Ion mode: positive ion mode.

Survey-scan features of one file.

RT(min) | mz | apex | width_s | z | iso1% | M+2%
0.30 | 141.962 | 1.2e2 | 34 | - | - | -
0.70 | 638.885 | 2.3e2 | 3 | - | - | -
0.70 | 639.887 | 1.8e2 | 3 | - | - | -
0.70 | 224.995 | 1.6e2 | 4 | - | - | -
0.70 | 128.022 | 1.4e2 | 4 | - | - | -
0.70 | 254.945 | 1.3e2 | 3 | - | - | -
0.70 | 151.039 | 1.1e2 | 3 | - | - | -
0.70 | 201.979 | 8.7e1 | 4 | - | - | -
0.70 | 670.844 | 8.4e1 | 3 | - | - | -
0.70 | 296.947 | 7.4e1 | 4 | - | - | -
0.70 | 524.904 | 7.1e1 | 4 | - | - | -
0.70 | 411.927 | 6.4e1 | 3 | - | - | -
0.70 | 100.027 | 5.1e1 | 5 | - | - | -
0.71 | 110.002 | 7.8e2 | 3 | - | - | -
0.71 | 223.991 | 4.3e2 | 4 | - | - | -
0.71 | 182.965 | 3.6e2 | 4 | - | - | -
0.71 | 200.976 | 2.8e2 | 4 | - | - | -
0.71 | 112.009 | 2.7e2 | 5 | - | - | -
0.71 | 640.885 | 2.6e2 | 3 | 1 | 67 | 59
0.71 | 111.012 | 2.6e2 | 4 | - | - | -
0.71 | 382.934 | 1.7e2 | 3 | - | - | -
0.71 | 225.991 | 1.6e2 | 3 | 1 | 26 | -
0.71 | 213.919 | 1.6e2 | 4 | - | - | -
0.71 | 114.990 | 1.5e2 | 4 | - | - | -
0.71 | 184.966 | 1.3e2 | 3 | - | - | -
0.71 | 413.887 | 1.2e2 | 3 | - | - | -
0.71 | 384.931 | 1.2e2 | 3 | - | - | -
0.71 | 183.968 | 1.1e2 | 4 | - | - | -
0.71 | 202.975 | 1.1e2 | 4 | - | - | -
0.71 | 410.926 | 1.0e2 | 3 | - | - | -
0.71 | 669.845 | 9.6e1 | 4 | - | - | -
0.71 | 299.904 | 7.7e1 | 3 | - | - | -
0.71 | 672.839 | 7.0e1 | 3 | 1 | 55 | -
0.71 | 412.921 | 6.6e1 | 2 | - | - | -
0.71 | 214.921 | 6.2e1 | 4 | - | - | -
0.71 | 269.954 | 6.2e1 | 3 | - | - | -
0.71 | 612.895 | 5.7e1 | 2 | - | - | -
0.71 | 527.888 | 5.3e1 | 3 | - | - | -
0.72 | 184.964 | 1.3e2 | 4 | - | - | -
0.73 | 140.965 | 1.5e2 | 5 | - | - | -
0.73 | 112.971 | 5.6e1 | 3 | - | - | -
0.77 | 478.838 | 2.9e2 | 3 | - | - | -
0.77 | 562.799 | 1.9e2 | 3 | - | - | -
0.77 | 630.787 | 1.7e2 | 3 | - | - | -
0.77 | 698.773 | 1.3e2 | 3 | - | - | -
0.77 | 714.748 | 1.3e2 | 4 | - | - | -
0.77 | 242.932 | 1.3e2 | 3 | - | - | -
0.77 | 730.723 | 1.2e2 | 2 | - | - | -
0.77 | 106.953 | 5.3e1 | 3 | - | - | -
0.78 | 258.903 | 3.9e2 | 3 | - | - | -
0.78 | 662.739 | 1.3e2 | 3 | - | - | -
0.78 | 428.823 | 1.0e2 | 3 | - | - | -
0.78 | 814.681 | 9.6e1 | 2 | - | - | -
0.79 | 190.915 | 4.6e2 | 3 | - | - | -
0.79 | 276.876 | 3.3e2 | 4 | - | - | -
0.79 | 410.850 | 2.3e2 | 3 | - | - | -
0.79 | 584.734 | 1.6e2 | 4 | - | - | -
0.79 | 646.765 | 1.4e2 | 3 | - | - | -
0.79 | 798.711 | 1.0e2 | 3 | - | - | -
0.79 | 720.708 | 9.3e1 | 3 | - | - | -
0.79 | 872.648 | 8.1e1 | 2 | - | - | -
0.79 | 754.656 | 6.7e1 | 2 | - | - | -
0.79 | 260.905 | 5.8e1 | 5 | - | - | -
0.79 | 290.850 | 1.5e3 | 3 | - | - | -
0.79 | 122.925 | 1.1e3 | 4 | - | - | -
0.79 | 426.825 | 3.0e2 | 3 | - | - | -
0.79 | 208.889 | 2.9e2 | 3 | - | - | -
0.79 | 510.788 | 2.9e2 | 3 | - | - | -
0.79 | 124.925 | 2.1e2 | 3 | - | - | -
0.79 | 212.848 | 2.1e2 | 4 | - | - | -
0.79 | 358.838 | 1.6e2 | 3 | - | - | -
0.79 | 528.763 | 7.8e1 | 4 | - | - | -
0.79 | 444.799 | 7.3e1 | 3 | - | - | -
0.79 | 900.629 | 5.2e1 | 3 | - | - | -
0.80 | 196.875 | 8.5e1 | 4 | - | - | -
0.82 | 185.038 | 2.5e2 | 2 | - | - | -
0.82 | 294.852 | 6.3e1 | 5 | - | - | -
0.83 | 184.078 | 9.1e1 | 4 | - | - | -
0.85 | 186.020 | 5.4e1 | 2 | - | - | -
0.85 | 130.051 | 2.8e2 | 4 | 1 | 9 | -
0.85 | 258.114 | 1.2e2 | 3 | - | - | -
0.85 | 104.072 | 1.1e2 | 3 | - | - | -
0.85 | 102.057 | 7.2e1 | 3 | - | - | -
0.86 | 147.079 | 2.0e2 | 4 | - | - | -
0.86 | 169.060 | 5.9e1 | 3 | - | - | -
0.87 | 148.063 | 3.3e2 | 4 | - | - | -
0.87 | 215.022 | 5.6e1 | 2 | - | - | -
0.88 | 203.055 | 2.8e2 | 4 | - | - | -
0.88 | 219.030 | 1.4e2 | 4 | - | - | -
0.90 | 455.119 | 2.2e2 | 3 | - | - | -
0.91 | 293.065 | 3.3e2 | 2 | - | - | -
0.91 | 138.056 | 2.6e2 | 3 | - | - | -
0.91 | 291.072 | 7.3e1 | 3 | - | - | -
0.92 | 116.070 | 3.8e2 | 3 | - | - | -
0.92 | 263.020 | 2.4e2 | 7 | - | - | -
0.92 | 427.099 | 5.1e1 | 2 | - | - | -
0.93 | 161.094 | 7.1e1 | 4 | - | - | -
0.94 | 365.102 | 1.6e3 | 5 | - | - | -
0.94 | 325.116 | 5.7e2 | 4 | 1 | 12 | -
0.94 | 543.133 | 5.3e2 | 4 | 1 | 22 | 15
